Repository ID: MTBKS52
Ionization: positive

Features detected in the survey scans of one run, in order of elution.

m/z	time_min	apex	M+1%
956.630	17.04	5.1e1	-
629.576	17.04	2.5e1	-
149.025	17.04	1.6e1	-
124.090	17.04	1.1e1	-
182.195	17.05	3.6e1	-
928.571	17.05	2.4e1	-
259.155	17.05	1.5e1	-
888.511	17.06	2.7e1	-
915.466	17.06	2.7e1	-
535.506	17.06	2.2e1	-
595.596	17.06	1.9e1	-
887.454	17.06	1.5e1	-
399.301	17.06	3.2e1	-
619.587	17.06	2.9e1	-
854.462	17.06	2.5e1	-
567.568	17.06	2.5e1	-
635.626	17.06	2.3e1	-
526.417	17.06	2.0e1	-
525.504	17.06	1.6e1	-
545.488	17.06	1.2e1	-
488.368	17.06	1.0e1	-
590.565	17.07	5.0e1	-
562.528	17.07	3.0e1	-
641.563	17.07	2.6e1	-
627.566	17.07	2.2e1	-
792.590	17.07	1.6e1	-
702.545	17.07	1.4e1	-
606.591	17.08	5.1e1	-
576.551	17.08	3.7e1	-
662.654	17.08	3.7e1	-
644.605	17.08	3.7e1	-
581.585	17.08	3.1e1	-
112.090	17.08	1.8e1	-
573.514	17.08	1.8e1	-
564.550	17.09	5.0e1	-
568.584	17.09	4.7e1	-
664.676	17.09	4.1e1	-
587.513	17.09	2.3e1	-
484.480	17.09	1.4e1	-
646.629	17.10	4.0e1	-
217.107	17.10	3.3e1	-
632.601	17.11	3.9e1	-
548.512	17.11	2.7e1	-
652.587	17.11	2.7e1	-
656.607	17.11	2.5e1	-
601.560	17.11	2.1e1	-
726.677	17.11	1.2e1	-
580.573	17.12	4.9e1	52
636.643	17.12	4.5e1	-
676.661	17.12	3.9e1	-
536.512	17.12	2.9e1	-
355.288	17.12	2.5e1	-
419.323	17.12	2.4e1	-
520.490	17.12	2.1e1	-
541.534	17.12	1.9e1	-
596.608	17.12	5.1e1	-
574.526	17.12	2.9e1	-
146.983	17.13	3.9e1	-
695.671	17.13	2.3e1	-
604.574	17.14	5.6e1	-
552.549	17.14	4.7e1	-
399.315	17.14	4.6e1	-
576.534	17.14	4.1e1	-
690.685	17.14	3.4e1	-
102.091	17.14	1.8e1	-
112.087	17.14	1.3e1	-
149.931	17.14	1.3e1	-
273.171	17.15	4.4e1	-
602.559	17.15	3.9e1	-
589.551	17.15	3.6e1	-
553.549	17.15	3.0e1	-
573.501	17.15	1.7e1	-
559.477	17.15	1.6e1	-
691.709	17.15	1.6e1	-
170.101	17.15	1.0e1	-
578.560	17.16	6.0e1	-
742.500	17.16	4.5e1	-
593.578	17.16	4.0e1	-
748.536	17.16	2.2e1	-
933.519	17.17	3.6e1	-
103.958	17.17	2.3e1	-
215.129	17.17	2.1e1	-
569.599	17.17	1.6e1	-
619.592	17.17	3.7e1	-
598.533	17.17	2.0e1	-
599.522	17.17	1.8e1	-
570.605	17.17	1.5e1	-
486.262	17.17	1.0e1	-
656.598	17.18	3.1e1	-
111.021	17.18	1.1e1	-
620.604	17.19	5.8e1	-
592.573	17.19	5.1e1	-
646.626	17.19	4.5e1	-
538.529	17.19	3.4e1	-
547.509	17.19	2.6e1	-
587.535	17.19	2.5e1	-
853.442	17.19	1.8e1	-
618.603	17.20	5.2e1	-
580.583	17.20	5.2e1	-
610.625	17.20	5.0e1	-
560.516	17.20	3.5e1	-
579.568	17.20	3.4e1	-
633.614	17.20	3.0e1	-
600.540	17.20	2.9e1	-
585.511	17.20	1.8e1	-
606.594	17.21	5.6e1	-
487.360	17.21	4.2e1	-
591.562	17.21	3.8e1	-
684.206	17.21	3.7e1	54
674.648	17.21	3.3e1	-
633.601	17.21	3.0e1	-
577.533	17.21	2.9e1	-
601.538	17.21	2.8e1	-
421.340	17.21	2.2e1	-
105.956	17.21	1.4e1	-
624.636	17.22	4.7e1	-
648.647	17.22	4.6e1	-
590.568	17.22	4.5e1	-
582.578	17.22	4.3e1	-
698.214	17.22	3.1e1	62
671.619	17.22	1.9e1	-
420.328	17.22	1.5e1	-
527.516	17.22	1.2e1	-
124.092	17.22	1.1e1	-
510.501	17.23	3.5e1	-
441.304	17.23	3.0e1	-
102.086	17.23	2.4e1	-
528.547	17.23	1.4e1	-
634.621	17.23	5.4e1	-
617.582	17.23	3.1e1	-
535.490	17.23	2.3e1	-
509.468	17.23	1.6e1	-
102.129	17.24	5.5e1	-
182.191	17.24	4.4e1	-
568.576	17.24	4.3e1	-
597.602	17.24	4.2e1	-
662.657	17.24	4.0e1	-
217.110	17.24	2.8e1	-
717.742	17.24	1.1e1	-
772.778	17.24	9.1e0	-
638.637	17.25	4.6e1	-
548.513	17.25	3.3e1	-
581.585	17.25	3.1e1	-
637.649	17.25	3.0e1	-
588.549	17.25	3.0e1	-
507.474	17.25	1.5e1	-
801.583	17.25	1.4e1	-
111.019	17.25	1.0e1	-
414.279	17.25	9.1e0	-
590.560	17.26	4.9e1	-
660.633	17.26	3.9e1	-
561.515	17.26	2.6e1	-
525.524	17.26	1.9e1	-
443.342	17.27	4.8e1	-
554.570	17.27	4.4e1	-
605.564	17.27	3.2e1	-
668.613	17.27	2.9e1	-
226.953	17.27	2.6e1	-
506.472	17.27	1.4e1	-
339.348	17.28	5.8e1	-
399.308	17.28	5.1e1	-
566.576	17.28	5.0e1	-
265.964	17.28	3.1e1	-
563.529	17.28	3.0e1	-
659.619	17.28	2.5e1	-
406.321	17.28	2.2e1	-
636.647	17.28	4.9e1	-
596.598	17.28	4.8e1	-
562.521	17.28	3.8e1	-
630.584	17.28	3.6e1	-
355.295	17.28	3.3e1	-
619.588	17.28	3.1e1	-
611.638	17.28	2.9e1	-
690.678	17.28	2.7e1	-
229.134	17.28	1.9e1	-
464.411	17.28	1.5e1	-
632.611	17.29	5.0e1	-
621.607	17.29	3.6e1	-
635.627	17.29	3.3e1	-
643.585	17.29	1.9e1	-
697.661	17.29	1.3e1	-
610.624	17.30	4.9e1	-
662.648	17.30	4.6e1	-
593.582	17.30	4.2e1	-
487.371	17.30	3.5e1	-
182.193	17.30	3.4e1	-
226.957	17.30	3.1e1	-
649.622	17.30	2.5e1	-
573.512	17.30	2.4e1	-
546.496	17.30	2.3e1	-
331.199	17.30	1.3e1	-
452.418	17.30	1.1e1	-
672.636	17.31	3.5e1	-
551.530	17.31	3.1e1	-
670.632	17.31	2.1e1	-
112.088	17.31	1.8e1	-
301.157	17.31	1.0e1	-
592.583	17.32	5.4e1	-
550.516	17.32	4.1e1	-
595.597	17.32	3.6e1	-
